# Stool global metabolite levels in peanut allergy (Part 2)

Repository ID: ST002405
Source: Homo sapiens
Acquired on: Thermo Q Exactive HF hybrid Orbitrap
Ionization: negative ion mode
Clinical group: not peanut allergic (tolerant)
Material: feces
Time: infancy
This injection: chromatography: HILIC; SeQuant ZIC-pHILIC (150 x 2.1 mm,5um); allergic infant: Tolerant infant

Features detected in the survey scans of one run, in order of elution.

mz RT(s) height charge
103.998 301 4.9e4 -
229.583 301 3.9e4 -
214.070 302 8.0e4 -
216.079 302 8.0e4 -
244.118 302 7.8e4 -
92.021 302 5.4e4 -
126.055 302 4.8e4 -
91.039 302 4.8e4 -
227.103 304 2.2e5 -
248.023 304 1.7e5 -
101.060 304 1.5e5 -
262.112 304 1.3e5 -
353.033 304 1.0e5 -
131.034 304 1.0e5 -
281.054 304 9.7e4 -
243.123 304 7.6e4 -
259.072 304 7.6e4 -
99.008 304 5.9e4 -
96.976 304 4.5e4 -
176.514 304 3.8e4 -
146.027 304 3.8e4 -
116.071 305 8.7e4 -
129.055 305 7.7e4 -
131.545 305 7.1e4 -
88.047 305 6.7e4 -
115.039 305 6.5e4 -
193.995 305 6.4e4 -
125.024 305 5.4e4 -
202.128 305 4.2e4 -
237.124 305 4.2e4 -
598.198 307 2.2e5 1
261.088 307 1.8e5 -
229.081 307 1.6e5 -
106.040 307 7.5e4 -
146.024 307 5.0e4 -
87.029 307 4.8e4 -
151.017 307 3.9e4 -
149.046 307 3.8e4 -
160.043 308 1.2e5 -
145.050 308 1.1e5 -
186.022 308 7.4e4 -
114.935 308 7.2e4 -
178.017 308 6.7e4 -
367.161 308 5.2e4 -
201.065 308 4.0e4 -
176.013 310 1.7e5 -
487.237 310 1.6e5 1
366.103 310 1.4e5 -
96.969 310 7.6e4 -
233.155 310 6.0e4 -
228.054 310 5.5e4 -
101.023 310 5.4e4 -
220.061 310 4.7e4 -
218.996 310 4.2e4 -
379.007 310 4.2e4 -
287.123 310 3.8e4 -
138.055 311 1.8e5 -
302.039 311 1.2e5 -
232.119 311 8.1e4 -
157.086 311 7.8e4 -
244.113 311 5.9e4 -
246.064 311 5.2e4 -
87.059 311 5.1e4 -
91.039 311 5.1e4 -
744.246 311 5.0e4 1
175.060 311 4.0e4 -
261.578 311 3.9e4 -
381.148 313 1.2e5 -
247.544 313 9.8e4 -
116.071 313 9.7e4 -
194.054 313 7.1e4 -
284.125 313 6.5e4 -
380.992 313 6.1e4 -
174.985 313 5.5e4 -
201.065 313 5.0e4 -
410.158 313 4.5e4 -
151.039 313 4.4e4 -
286.120 314 1.7e5 -
262.070 314 1.2e5 -
215.027 314 9.8e4 -
210.088 314 8.4e4 -
119.034 314 8.0e4 -
210.584 314 7.9e4 2
143.071 314 6.3e4 -
165.999 314 4.6e4 -
333.007 314 3.9e4 -
203.002 316 2.4e5 -
133.991 316 2.4e5 -
121.029 316 1.9e5 -
299.020 316 1.7e5 -
149.046 316 1.5e5 -
719.270 316 1.1e5 1
90.970 316 5.5e4 -
189.992 316 5.0e4 -
142.050 316 4.8e4 -
93.045 316 3.8e4 -
409.155 318 1.7e5 -
220.178 318 1.4e5 -
401.114 318 1.4e5 -
189.066 318 7.8e4 -
148.040 318 6.6e4 -
138.038 318 5.6e4 -
153.066 318 5.5e4 -
217.108 318 5.4e4 -
302.110 318 5.0e4 -
199.170 318 4.7e4 -
113.023 318 4.6e4 -
123.901 318 4.3e4 -
251.049 319 1.1e5 -
401.123 319 1.0e5 -
114.935 319 8.0e4 -
220.084 319 7.3e4 -
700.229 319 6.7e4 -
473.117 319 6.3e4 -
227.997 319 5.9e4 -
191.056 319 5.5e4 -
148.069 319 5.0e4 -
294.113 319 4.7e4 -
116.934 319 4.3e4 -
280.105 320 2.0e5 -
382.108 320 2.0e5 -
178.046 320 1.8e5 -
169.017 320 9.0e4 -
163.061 320 7.2e4 -
88.047 320 7.2e4 -
336.648 320 7.2e4 -
202.072 320 6.7e4 -
339.599 320 6.5e4 -
165.065 320 3.9e4 -
475.154 320 3.8e4 -
133.050 322 7.2e4 -
416.528 322 6.3e4 -
249.034 322 4.9e4 -
357.101 322 4.6e4 -
192.078 322 4.5e4 -
128.034 322 4.0e4 -
126.055 323 6.5e4 -
325.086 323 5.6e4 -
251.012 323 5.3e4 -
80.964 323 4.9e4 -
240.033 323 4.8e4 -
103.998 323 4.7e4 -
169.014 325 1.8e5 -
115.076 325 1.3e5 -
130.086 325 1.1e5 -
401.145 325 1.0e5 -
284.158 325 9.7e4 -
199.097 325 9.5e4 -
320.174 325 7.7e4 -
188.056 325 7.1e4 -
129.055 325 6.6e4 -
337.106 325 5.5e4 -
256.236 325 5.1e4 -
93.018 325 5.1e4 -
363.145 325 4.6e4 -
114.018 325 4.4e4 -
190.054 326 2.3e5 -
277.119 326 2.0e5 -
699.225 326 1.7e5 -
184.061 326 1.1e5 -
264.099 326 9.1e4 -
339.011 326 7.0e4 -
96.969 326 6.4e4 -
113.035 326 6.1e4 -
163.043 326 5.3e4 -
357.102 326 5.2e4 -
95.979 326 5.2e4 -
135.989 326 5.1e4 -
169.553 326 4.7e4 -
241.108 326 4.4e4 -
291.153 326 3.8e4 -
101.060 328 1.1e5 -
106.040 328 7.7e4 -
552.268 328 6.3e4 -
178.073 329 2.4e5 -
114.019 329 1.1e5 -
131.545 329 6.7e4 -
98.023 329 6.4e4 -
166.098 329 6.2e4 -
146.024 329 4.8e4 -
76.969 329 4.0e4 -
91.039 329 4.0e4 -
222.044 330 1.4e5 -
88.039 330 1.0e5 -
187.051 330 7.3e4 -
173.081 330 6.0e4 -
347.078 330 5.9e4 -
113.035 330 5.6e4 -
123.901 330 5.5e4 -
129.018 330 5.5e4 -
174.985 330 4.7e4 -
362.096 330 4.5e4 -
355.116 330 4.1e4 -
126.952 330 3.9e4 -
613.218 330 3.8e4 -
190.050 332 1.7e5 -
567.317 332 1.5e5 1
367.213 332 1.3e5 1
312.074 332 1.3e5 -
617.299 332 1.2e5 1
221.102 332 7.6e4 -
341.126 332 6.3e4 -
98.024 332 6.0e4 -
389.182 332 5.1e4 -
96.976 332 4.1e4 -
167.034 332 4.1e4 -
100.039 332 3.8e4 -
193.071 333 1.9e5 -
204.013 333 9.3e4 -
175.097 333 8.4e4 -
143.071 333 7.2e4 -
187.061 333 6.3e4 -
165.978 333 6.3e4 -
126.055 333 6.2e4 -
92.021 333 6.1e4 -
323.125 333 5.7e4 -
282.147 333 5.6e4 -
114.055 333 5.6e4 -
299.071 333 4.8e4 -
650.196 333 4.1e4 1
171.066 333 4.0e4 -
354.113 334 2.0e5 -
275.097 334 1.5e5 -
624.339 334 7.0e4 1
298.042 334 6.7e4 -
139.051 334 4.8e4 -
150.055 334 4.7e4 -
259.109 334 3.9e4 -
236.060 334 3.8e4 -
234.169 334 3.8e4 -
231.041 336 2.3e5 -
311.665 336 1.7e5 2
177.040 336 1.1e5 -
158.082 336 8.5e4 -
393.187 336 8.5e4 -
205.061 336 5.9e4 -
90.970 336 5.0e4 -
197.067 336 4.8e4 -
165.055 336 4.3e4 -
216.524 336 4.0e4 -
338.009 337 2.3e5 1
505.144 337 1.6e5 -
168.039 337 7.9e4 -
172.061 337 7.9e4 -
123.901 337 5.7e4 -
114.019 337 5.4e4 -
145.050 337 4.6e4 -
179.038 338 9.6e4 -
136.991 338 9.1e4 -
161.081 338 4.8e4 -
102.055 338 4.5e4 -
568.321 338 4.0e4 -
116.071 340 7.7e4 -
91.039 340 4.7e4 -
267.146 340 3.8e4 -
255.089 341 1.9e5 1
204.118 341 9.1e4 -
125.035 341 8.0e4 -
313.067 341 5.2e4 -
100.039 341 5.1e4 -
478.096 341 4.5e4 -
126.055 341 4.1e4 -
226.048 341 3.9e4 -
362.078 342 2.5e5 1
192.033 342 2.4e5 -
101.060 342 7.7e4 -
162.049 342 4.3e4 -
129.055 342 3.9e4 -
268.029 344 1.7e5 1
171.039 344 1.4e5 -
239.078 344 1.0e5 -
391.112 344 1.0e5 -
222.077 344 9.6e4 -
207.087 344 9.0e4 -
188.092 344 6.8e4 -
165.979 344 5.2e4 -
284.060 344 4.6e4 -
441.119 344 4.3e4 -
225.088 345 1.3e5 -
258.048 345 1.2e5 -
302.115 345 1.1e5 -
130.087 345 9.9e4 -
96.969 345 7.7e4 -
179.034 345 7.6e4 -
164.986 345 5.9e4 -
181.995 345 4.6e4 -
103.998 345 4.2e4 -
293.124 345 4.2e4 -
181.054 345 4.1e4 -
111.040 346 1.4e5 -
117.055 346 8.1e4 -
617.801 346 7.9e4 -
123.901 346 6.8e4 -
106.040 346 5.9e4 -
129.019 346 5.7e4 -
103.998 346 4.6e4 -
138.019 346 4.5e4 -
85.028 346 4.2e4 -
117.018 348 7.1e4 -
416.863 348 5.2e4 -
163.061 348 4.4e4 -
165.055 348 4.1e4 -
112.016 348 4.0e4 -
507.130 348 4.0e4 -
115.076 349 9.4e4 -
152.035 349 7.8e4 -
125.035 349 5.7e4 -
239.049 349 4.6e4 -
195.002 349 4.1e4 -
201.088 349 3.8e4 -
111.040 351 1.6e5 -
194.041 351 8.7e4 2
114.935 351 5.2e4 -
143.071 351 5.2e4 -
75.008 351 4.4e4 -
166.957 351 4.0e4 -
110.998 352 1.6e5 -
151.012 352 7.8e4 -
329.063 352 7.2e4 -
111.008 352 6.9e4 -
114.055 352 5.6e4 -
129.055 352 4.3e4 -
333.109 352 4.2e4 -
158.045 353 1.8e5 -
184.061 353 9.0e4 -
208.075 353 6.4e4 -
163.039 353 5.5e4 -
92.021 353 4.7e4 -
123.901 353 3.8e4 -
115.039 355 1.8e5 -
111.040 355 1.3e5 -
186.077 355 1.2e5 -
110.997 355 1.2e5 -
113.023 355 4.1e4 -
117.018 355 4.0e4 -
552.770 355 4.0e4 -
138.019 355 3.8e4 -
137.035 356 7.8e4 -
238.072 356 6.0e4 -
125.035 356 5.9e4 -
267.008 357 1.1e5 1
181.017 357 5.2e4 -
114.055 357 4.3e4 -
131.071 359 2.0e5 -
254.070 359 1.3e5 -
105.001 359 6.8e4 -
90.970 359 6.6e4 -
209.093 359 6.2e4 -
117.055 359 4.6e4 -
114.019 359 4.2e4 -
152.035 360 1.5e5 -
214.018 360 1.2e5 1
115.076 360 9.1e4 -
416.530 360 6.8e4 -
160.043 360 4.6e4 -
134.046 362 8.9e4 -
103.998 362 3.9e4 -
625.297 363 2.1e5 2
156.066 363 2.0e5 1
178.050 363 7.3e4 -
151.984 363 6.6e4 -
158.082 363 3.9e4 -
73.039 365 2.3e5 -
132.012 365 9.1e4 -
105.055 365 6.7e4 -
142.050 365 5.6e4 -
240.056 365 4.6e4 -
88.011 367 4.0e4 -
114.055 367 4.0e4 -
121.029 369 1.3e5 -
416.528 369 8.1e4 -
233.066 369 6.9e4 -
320.173 369 5.5e4 -
211.072 369 4.9e4 -
175.024 369 4.7e4 -
145.050 369 4.2e4 -
263.023 369 3.8e4 -
333.039 370 6.2e4 -
160.007 372 6.7e4 -
425.150 372 5.6e4 -
218.122 372 3.9e4 -
300.348 372 3.8e4 -
132.012 373 8.1e4 -
130.086 373 7.3e4 -
272.040 373 7.1e4 -
145.014 373 6.1e4 -
266.089 373 4.2e4 -
98.024 373 3.9e4 -
305.078 374 1.3e5 -
218.160 374 9.6e4 -
339.058 374 6.8e4 -
166.957 374 6.2e4 -
116.071 374 6.1e4 -
160.043 374 5.1e4 -
155.001 374 4.7e4 -
387.166 375 2.0e5 1
131.071 375 1.1e5 -
224.056 375 8.8e4 -
255.098 375 6.5e4 -
137.060 375 4.4e4 -
